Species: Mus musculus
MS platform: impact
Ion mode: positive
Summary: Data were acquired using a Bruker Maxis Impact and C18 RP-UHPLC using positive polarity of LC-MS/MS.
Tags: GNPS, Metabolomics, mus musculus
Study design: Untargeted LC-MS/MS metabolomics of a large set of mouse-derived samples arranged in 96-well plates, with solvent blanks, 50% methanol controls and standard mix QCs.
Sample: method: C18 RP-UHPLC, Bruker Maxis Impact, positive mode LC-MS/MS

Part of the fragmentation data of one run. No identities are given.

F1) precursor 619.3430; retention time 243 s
120.0823;87%
141.1035;10%
169.0994;14%
199.1101;12%
204.1369;17%
217.1366;35%
219.1521;100%
220.1551;17%
227.1057;47%
245.1313;21%
247.1473;54%
248.1506;10%
326.1756;36%
351.2077;27%
450.2778;12%
460.7544;14%
461.2558;10%
473.2459;11%

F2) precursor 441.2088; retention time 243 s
117.0352;5%
145.0308;36%
146.0326;3%
149.0605;5%
177.0567;100%
178.0606;13%
179.0615;1%
217.1348;1%
248.1326;2%
265.1586;8%
266.1584;2%

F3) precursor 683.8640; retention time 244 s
120.0821;89%
129.1041;23%
141.1052;14%
169.0986;18%
186.1269;22%
217.1357;45%
219.1525;100%
220.1545;25%
227.1062;50%
229.1586;14%
245.1312;25%
247.1471;77%
318.1834;15%
326.1758;37%
333.1845;16%
473.2465;14%
480.2526;18%
560.7960;17%

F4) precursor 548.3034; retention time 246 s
120.0822;100%
121.0853;10%
129.1039;21%
169.0992;9%
186.1261;11%
199.1105;11%
217.1364;27%
219.1516;10%
227.1052;21%
245.1316;12%
258.1481;7%
267.1525;35%
268.1574;7%
295.1479;23%
326.1757;11%
394.2173;7%
461.2780;9%
467.2618;9%

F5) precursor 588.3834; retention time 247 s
120.0824;2%
183.1514;2%
211.1466;3%
217.1363;3%
245.1318;5%
343.1700;100%
344.1757;27%
345.1759;1%
358.2168;2%
441.3145;1%
466.2401;6%
467.2469;6%
468.2546;5%
469.2635;3%
588.3829;2%

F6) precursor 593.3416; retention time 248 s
271.1472;1%
285.1639;1%
325.1592;1%
343.1701;78%
344.1773;100%
345.1808;22%
346.1835;3%
466.2404;3%
467.2470;2%
468.2562;23%
469.2620;21%
470.2660;6%
591.3257;5%
593.3416;37%

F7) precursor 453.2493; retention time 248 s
70.0674;15%
72.0821;11%
120.0822;100%
121.0855;10%
143.1193;19%
166.0886;44%
169.0982;10%
171.1153;10%
199.1097;31%
217.1362;73%
218.1395;11%
227.1054;66%
228.1088;8%
245.1313;47%
246.1354;10%
268.1689;12%
326.1750;17%
374.1753;10%

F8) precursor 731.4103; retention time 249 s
86.0988;7%
110.0739;8%
116.0717;17%
169.1351;9%
183.1519;13%
187.1461;100%
188.1477;12%
211.1478;17%
215.1419;28%
217.0853;8%
217.1385;8%
245.1159;51%
296.2000;14%
355.2687;9%
431.2215;8%
525.3120;9%
583.3298;15%
624.3809;9%

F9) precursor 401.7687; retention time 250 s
70.0657;12%
86.0988;8%
110.0732;56%
111.0747;8%
166.0642;36%
178.1347;17%
183.1531;9%
223.1585;37%
229.1580;28%
233.1397;12%
234.1263;24%
251.1543;100%
252.1549;15%
261.1382;16%
279.1489;14%
364.2375;28%
365.2416;11%
376.2036;20%

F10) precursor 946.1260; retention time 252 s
159.0928;12%
183.1513;48%
188.0728;56%
205.0993;38%
211.1465;37%
212.1062;26%
217.0845;24%
288.1230;16%
318.1863;17%
415.2397;100%
416.2418;27%
427.2613;19%
534.2260;29%
647.3141;13%
821.3417;12%
845.4229;10%
934.4261;31%
935.4286;13%

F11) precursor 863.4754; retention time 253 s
147.0780;14%
173.1317;3%
201.1253;10%
212.1081;3%
227.1050;4%
244.1322;100%
245.1357;15%
299.1406;5%
300.1952;13%
337.2285;7%
365.2233;9%
412.2243;3%
463.2638;3%
587.3128;7%
609.3475;5%
655.3502;5%
776.4394;4%
811.4771;3%

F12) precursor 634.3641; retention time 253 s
86.0978;9%
119.0501;3%
120.0841;4%
136.0773;100%
137.0794;10%
175.1210;10%
193.1010;6%
221.0959;4%
249.1630;49%
250.1676;8%
277.1583;19%
278.1622;4%
288.2064;5%
334.1795;20%
335.1829;5%
371.1982;7%
401.2957;3%
529.3561;8%

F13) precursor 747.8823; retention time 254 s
70.0671;6%
120.0816;8%
129.1032;6%
167.0825;6%
180.1049;21%
185.0939;14%
197.1299;6%
217.1361;25%
226.1577;25%
233.0981;23%
245.1309;13%
261.0935;12%
277.1586;100%
278.1599;20%
326.1785;7%
389.2243;7%
714.3904;13%
715.3995;6%

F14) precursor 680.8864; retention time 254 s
70.0669;5%
110.0726;7%
171.0786;4%
183.1519;4%
189.0890;8%
217.0842;17%
223.1575;4%
229.1575;100%
230.1606;15%
251.1535;5%
316.1540;5%
365.1974;4%
445.1968;3%
461.2921;4%
494.2432;5%
559.2444;4%
607.3286;4%
672.3294;6%

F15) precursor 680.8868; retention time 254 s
70.0671;6%
110.0726;8%
171.0795;6%
183.1513;5%
189.0893;7%
217.0843;17%
223.1573;4%
229.1576;100%
230.1607;13%
251.1530;7%
316.1546;6%
365.1989;4%
445.2004;4%
461.2923;4%
494.2452;4%
559.2424;4%
607.3273;3%
672.3292;5%

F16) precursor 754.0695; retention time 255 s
120.0821;99%
141.1033;8%
169.0990;14%
199.1094;11%
217.1364;36%
219.1540;9%
227.1056;27%
244.0943;8%
245.1328;17%
267.1526;100%
268.1554;23%
295.1473;93%
296.1513;19%
326.1752;22%
394.2179;27%
465.2575;9%
748.8959;11%
749.3961;8%

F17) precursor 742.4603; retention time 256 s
127.0882;18%
155.0831;58%
183.1515;78%
211.1466;100%
231.1728;32%
284.1426;27%
302.1538;33%
324.2328;46%
371.2148;17%
399.2077;41%
441.3125;97%
442.3170;30%
484.2980;26%
512.2935;32%
597.3840;20%
625.3800;31%
626.3813;15%
742.4602;54%

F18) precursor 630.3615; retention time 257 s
70.0667;7%
110.0726;14%
142.0874;4%
183.1511;4%
187.1098;35%
215.1051;10%
223.1574;5%
229.1576;100%
230.1611;14%
244.0944;6%
251.1538;10%
344.1513;7%
376.2014;3%
458.1930;12%
494.2415;6%
571.2803;9%
572.2819;4%
607.3280;5%

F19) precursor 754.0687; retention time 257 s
120.0822;89%
136.0773;26%
169.1000;14%
197.1313;14%
199.1086;16%
217.1373;33%
227.1038;39%
229.1552;40%
245.1303;15%
247.1503;14%
267.1516;100%
268.1577;19%
295.1465;83%
296.1522;20%
326.1776;12%
394.2257;26%
734.3970;13%
748.8953;15%

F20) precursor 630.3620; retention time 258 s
70.0666;12%
110.0726;15%
183.1507;4%
187.1101;45%
215.1046;9%
223.1590;4%
229.1571;100%
230.1604;16%
244.0951;5%
251.1534;7%
344.1494;8%
458.1935;10%
461.2860;4%
494.2510;4%
543.2820;4%
571.2802;9%
572.2828;4%
607.3254;4%

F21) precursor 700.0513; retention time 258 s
120.0820;100%
121.0856;8%
129.1030;8%
169.0991;12%
199.1101;10%
217.1362;30%
219.1521;10%
227.1057;29%
245.1306;17%
247.1474;8%
267.1521;81%
268.1568;18%
295.1479;61%
296.1506;13%
326.1748;16%
394.2180;18%
694.8841;21%
695.3839;14%

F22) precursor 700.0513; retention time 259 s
120.0822;100%
121.0852;8%
129.1036;8%
169.0998;12%
199.1103;10%
217.1362;27%
219.1518;8%
227.1053;27%
245.1319;15%
247.1472;7%
267.1527;77%
268.1573;16%
295.1484;53%
296.1515;12%
326.1759;16%
394.2188;15%
694.8842;16%
695.3844;12%

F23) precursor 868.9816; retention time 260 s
229.1576;100%
230.1609;13%
258.1482;18%
265.1578;11%
295.1691;11%
313.1813;7%
323.1637;9%
331.1893;8%
439.2978;13%
826.9599;16%
827.4617;15%
827.9651;10%
841.9647;20%
842.4671;19%
842.9645;12%
859.9749;11%
860.4791;13%
860.9782;7%

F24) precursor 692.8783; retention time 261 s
120.0824;93%
204.1372;11%
217.1367;17%
227.1054;31%
245.1317;18%
267.1526;100%
268.1566;22%
295.1482;98%
296.1516;21%
326.1759;30%
351.2076;20%
394.2183;27%
450.2778;10%
460.7534;9%
471.2312;9%
473.2462;9%
676.3764;39%
677.3788;16%

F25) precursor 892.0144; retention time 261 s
136.0778;71%
169.1365;24%
181.0999;47%
197.1310;22%
211.1465;22%
258.1122;16%
275.1041;18%
292.1334;100%
293.1358;16%
295.1482;20%
326.1765;15%
342.2443;40%
421.1780;68%
617.3036;18%
681.4251;30%
681.9302;29%
730.3895;20%
892.0139;70%

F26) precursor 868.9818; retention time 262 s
211.1467;10%
229.1576;100%
230.1605;16%
258.1489;17%
261.1262;8%
265.1577;13%
279.1404;10%
295.1670;15%
331.1904;13%
439.3007;10%
826.9568;16%
827.4620;13%
841.9648;19%
842.4696;20%
842.9669;10%
859.9720;8%
860.4763;10%
860.9782;9%

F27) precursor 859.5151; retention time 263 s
169.1354;74%
197.1307;54%
211.1471;28%
212.1059;26%
230.1161;72%
231.1731;38%
240.1007;36%
258.1116;82%
437.2104;36%
441.3133;42%
567.3226;27%
615.8803;37%
616.3828;29%
730.9622;48%
731.4645;47%
850.5116;44%
851.0107;46%
859.5148;100%

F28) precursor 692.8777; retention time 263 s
120.0826;90%
121.0862;14%
129.1047;15%
199.1089;16%
227.1064;24%
245.1314;18%
267.1541;81%
268.1551;17%
295.1482;100%
296.1497;18%
326.1742;25%
351.2065;19%
394.2202;19%
473.2462;14%
661.3646;14%
666.3535;19%
666.6882;25%
676.3701;49%

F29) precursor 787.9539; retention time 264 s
110.0728;4%
187.1466;68%
188.1493;8%
215.1419;28%
217.0847;4%
229.1577;100%
230.1608;13%
251.1527;4%
316.1551;3%
316.1902;5%
365.1981;3%
431.2196;8%
439.2979;5%
461.2926;3%
494.2436;4%
530.2890;3%
607.3282;5%
787.9538;6%

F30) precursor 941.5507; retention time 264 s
136.0774;32%
181.0997;22%
197.1312;13%
211.1468;13%
231.1736;14%
292.1332;68%
421.1779;55%
422.1805;13%
441.3138;24%
615.8792;12%
730.3871;19%
730.9635;21%
731.4642;15%
825.9655;18%
826.4676;15%
882.5076;15%
883.0081;13%
941.5497;100%

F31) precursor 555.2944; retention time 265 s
86.0983;17%
120.0819;100%
121.0845;10%
132.1033;10%
136.0779;38%
169.0989;10%
199.1115;14%
217.1356;21%
219.1523;23%
223.1100;22%
227.1057;40%
245.1304;21%
247.1462;21%
249.1623;22%
277.1584;15%
326.1743;17%
334.1809;28%
471.2295;11%

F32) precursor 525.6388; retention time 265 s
70.0675;14%
110.0734;21%
120.0825;33%
142.1240;10%
187.1455;100%
188.1489;13%
199.1122;13%
215.1413;19%
217.0842;11%
217.1387;15%
223.1566;11%
227.1059;20%
229.1576;60%
230.1618;9%
251.1537;11%
267.1519;28%
295.1484;19%
344.1861;16%

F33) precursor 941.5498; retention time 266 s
136.0772;50%
169.1355;16%
181.0996;34%
197.1310;16%
211.1469;18%
231.1734;19%
275.1068;17%
292.1333;91%
421.1781;70%
441.3133;28%
617.3015;17%
730.3876;22%
730.9636;22%
731.4645;18%
825.9648;19%
826.4666;16%
882.5090;18%
941.5501;100%

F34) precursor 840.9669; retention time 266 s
197.1309;29%
199.1099;31%
227.1055;92%
249.1299;21%
296.2007;52%
326.1757;60%
395.2710;31%
409.2143;23%
455.2724;25%
475.2280;100%
476.2316;25%
508.2853;22%
525.3103;42%
583.3323;85%
584.3350;31%
606.3692;35%
624.3802;81%
625.3825;34%

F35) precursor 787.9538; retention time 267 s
70.0672;7%
110.0723;8%
187.1457;70%
197.1313;8%
199.1107;11%
201.1250;7%
215.1417;32%
227.1071;13%
229.1578;100%
230.1605;17%
298.1802;16%
326.1753;11%
397.2495;16%
427.2620;16%
431.2200;11%
475.2289;19%
496.3216;18%
583.3325;11%

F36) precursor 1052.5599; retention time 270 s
217.1366;13%
227.1051;33%
245.1312;17%
247.1472;11%
296.2008;12%
318.1865;12%
326.1747;40%
471.2298;18%
491.2558;100%
492.2610;30%
562.3117;18%
570.2978;19%
735.3819;78%
736.3828;34%
806.4196;25%
807.4185;13%
887.4760;13%
1052.5603;53%

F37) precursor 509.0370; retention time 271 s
159.1186;3%
213.1658;5%
215.1817;2%
241.1967;3%
245.1565;5%
247.1723;2%
255.2118;2%
261.1862;2%
313.2194;2%
337.2568;4%
355.2672;100%
356.2694;26%
357.2736;4%
373.2776;19%
374.2805;7%
413.2702;43%
414.2753;8%
431.2835;2%

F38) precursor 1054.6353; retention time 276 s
136.0773;15%
199.1833;12%
227.1784;22%
258.1120;11%
292.1332;24%
390.2443;11%
421.1774;23%
441.3131;21%
518.3043;15%
534.2630;13%
647.3490;48%
648.3530;15%
939.0522;12%
939.5509;11%
956.5605;12%
995.5940;10%
996.0950;10%
1054.6355;100%

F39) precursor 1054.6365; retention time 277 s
136.0772;19%
199.1832;15%
227.1785;27%
258.1119;12%
292.1332;30%
390.2446;14%
421.1779;27%
441.3138;24%
518.3052;19%
534.2636;14%
619.3542;11%
647.3494;52%
648.3524;18%
939.0510;13%
939.5533;13%
956.5591;12%
995.5943;11%
1054.6370;100%

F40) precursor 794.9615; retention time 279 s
86.0989;5%
120.0816;5%
136.0772;4%
183.1520;4%
187.1462;56%
188.1497;6%
215.1423;23%
217.0842;4%
223.1588;4%
227.1055;4%
243.1733;100%
244.1755;19%
251.1544;5%
298.1811;5%
431.2206;6%
494.2462;4%
607.3292;4%
794.9572;6%

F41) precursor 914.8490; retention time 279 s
199.1091;21%
226.1218;30%
227.1051;67%
249.1299;27%
296.2010;23%
326.1752;54%
340.1668;47%
342.1859;34%
453.2520;57%
455.2716;38%
475.2291;98%
476.2305;26%
583.3325;100%
584.3350;40%
635.3614;24%
638.3618;40%
653.3714;82%
654.3734;35%

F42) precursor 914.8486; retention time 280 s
199.1110;25%
226.1219;26%
227.1053;73%
249.1299;25%
296.1993;21%
326.1747;50%
340.1661;51%
342.1865;28%
453.2528;60%
455.2703;42%
475.2285;88%
476.2293;22%
583.3317;100%
584.3341;36%
635.3596;26%
638.3586;37%
653.3714;81%
654.3737;26%

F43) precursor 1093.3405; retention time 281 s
120.0824;20%
187.1461;41%
212.1422;12%
215.1416;18%
226.1218;15%
323.1758;41%
392.1978;37%
395.2336;20%
410.2075;32%
491.2679;33%
509.2778;14%
526.2777;17%
543.3211;15%
640.3752;100%
641.3774;31%
660.3561;12%
673.3458;13%
1014.2134;12%

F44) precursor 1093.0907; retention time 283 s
120.0823;22%
187.1463;40%
215.1425;18%
226.1213;15%
296.1649;14%
323.1767;37%
367.2386;12%
392.1981;35%
395.2342;22%
410.2097;25%
491.2670;34%
509.2784;16%
526.2761;18%
640.3745;100%
641.3784;36%
660.3533;14%
673.3474;17%
1014.5468;13%

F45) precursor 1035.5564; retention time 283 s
120.0821;23%
159.1137;15%
187.1102;12%
295.1425;14%
323.1748;43%
392.1982;56%
393.2017;12%
395.2321;21%
410.2086;30%
491.2679;29%
509.2771;13%
526.2789;17%
543.3209;14%
640.3758;100%
641.3780;36%
673.3465;19%
922.4745;15%
942.8366;12%

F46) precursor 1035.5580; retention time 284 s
120.0812;26%
226.1208;14%
295.1425;18%
295.1791;12%
296.1644;15%
323.1749;41%
392.1974;63%
395.2340;23%
410.2092;40%
491.2667;39%
492.2734;12%
526.2798;16%
543.3204;12%
640.3748;100%
641.3787;39%
673.3473;16%
922.4753;13%
942.8386;13%

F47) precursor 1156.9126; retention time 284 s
201.1257;45%
226.1223;38%
300.1960;71%
340.1658;100%
453.2496;49%
463.2601;38%
475.2285;39%
583.3312;49%
638.3588;44%
828.4748;78%
828.9771;64%
829.4772;40%
896.5240;65%
896.8564;77%
897.1913;61%
968.0356;47%
968.5353;45%
1032.6227;60%

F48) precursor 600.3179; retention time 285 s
120.0820;100%
166.0877;30%
169.0993;11%
199.1100;29%
217.1357;37%
227.1049;66%
245.1319;36%
265.1583;16%
267.1519;60%
268.1582;12%
295.1477;75%
296.1520;18%
326.1767;25%
374.1750;11%
394.2165;31%
465.2563;16%
471.2305;24%
491.2581;12%

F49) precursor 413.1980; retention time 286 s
103.0551;17%
120.0827;100%
121.0857;7%
238.0379;6%
240.0524;5%
285.1341;5%
326.1493;17%
326.6506;10%
335.1617;15%
349.1701;6%
358.1676;19%
358.6678;8%
390.6830;5%
391.1805;5%
399.1709;5%
399.6845;38%
400.1860;25%
400.6873;7%

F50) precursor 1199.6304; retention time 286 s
227.1049;15%
295.1478;20%
326.1754;24%
394.2172;22%
465.2560;21%
471.2301;13%
491.2568;78%
492.2601;20%
562.3103;11%
570.2999;16%
709.3804;27%
735.3814;100%
736.3850;39%
737.3880;11%
806.4207;24%
807.4230;11%
1034.5500;11%
1199.6317;68%

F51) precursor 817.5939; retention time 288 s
147.1189;1%
159.1187;4%
161.1343;2%
173.1342;2%
193.1248;1%
313.2206;2%
319.2465;3%
337.2575;11%
338.2604;3%
343.2681;2%
345.2830;2%
355.2681;100%
356.2714;27%
357.2747;3%
373.2787;56%
374.2822;16%
375.2849;2%
391.2896;3%

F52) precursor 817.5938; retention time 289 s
120.0823;3%
159.1179;5%
161.1345;4%
187.1467;7%
213.1652;3%
247.1726;3%
313.2195;2%
337.2568;10%
338.2563;3%
343.2675;2%
353.2531;5%
355.2679;100%
356.2712;27%
357.2711;4%
371.2613;6%
373.2782;61%
374.2809;16%
375.2820;2%

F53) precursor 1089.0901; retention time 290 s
120.0816;14%
187.1459;24%
215.1418;10%
295.1441;12%
296.1642;9%
323.1756;32%
392.1978;46%
393.2006;10%
395.2340;14%
410.2086;30%
491.2683;30%
509.2788;11%
526.2775;15%
543.3218;12%
640.3755;100%
641.3783;31%
673.3467;13%
787.4453;9%

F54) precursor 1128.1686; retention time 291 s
120.0816;15%
233.1677;31%
244.1311;16%
258.1131;16%
261.1632;84%
292.1330;21%
374.2491;75%
375.2509;15%
405.2195;18%
421.1779;23%
441.3132;33%
509.3197;17%
537.3135;21%
640.3712;14%
665.3729;23%
794.4194;63%
795.4260;25%
1128.1694;100%

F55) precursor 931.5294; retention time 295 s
136.0773;68%
143.1193;87%
169.1360;46%
171.1146;40%
211.1468;39%
231.1732;100%
233.1320;62%
261.1270;45%
613.8107;56%
649.3303;91%
649.8336;68%
722.8648;51%
723.3670;40%
734.3832;40%
779.4061;54%
779.9089;47%
835.9487;40%
836.4504;38%

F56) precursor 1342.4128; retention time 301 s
227.1055;35%
229.1580;25%
300.1967;12%
308.2015;13%
326.1744;37%
340.1656;11%
453.2523;12%
455.2686;17%
457.2713;13%
475.2284;100%
476.2316;23%
583.3300;72%
584.3335;22%
638.3604;24%
1032.6227;24%
1033.6237;16%
1057.5541;41%
1058.5538;22%

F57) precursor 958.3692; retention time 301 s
120.0826;42%
187.1465;100%
188.1500;16%
211.1450;17%
215.1417;29%
226.1218;31%
278.1518;18%
296.1634;16%
323.1700;13%
372.2286;53%
395.2340;23%
526.2745;17%
678.0698;39%
678.4066;39%
678.7413;35%
683.0775;35%
683.4083;26%
683.7459;20%

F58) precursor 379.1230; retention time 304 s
107.0502;5%
147.0469;5%
153.0187;8%
165.0200;100%
166.0231;10%
183.0299;12%
191.0371;2%
273.0789;17%
274.0854;4%
285.0797;10%
286.0851;2%

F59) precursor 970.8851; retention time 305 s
136.0769;44%
169.1351;43%
183.1515;50%
197.1303;37%
211.1468;60%
219.0824;49%
231.1731;100%
292.1329;37%
339.2071;89%
344.1315;47%
410.2452;45%
441.3131;56%
656.3157;63%
670.4006;45%
730.9628;42%
783.4869;37%
803.3859;46%
916.4713;48%

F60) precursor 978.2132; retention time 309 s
86.0975;28%
136.0780;24%
169.1341;33%
171.0786;27%
183.1512;58%
211.1463;60%
219.0821;77%
231.1727;100%
247.0780;39%
339.2064;77%
344.1304;48%
410.2473;46%
441.3126;41%
585.2764;25%
656.3182;38%
670.3978;30%
730.9554;25%
896.1897;26%
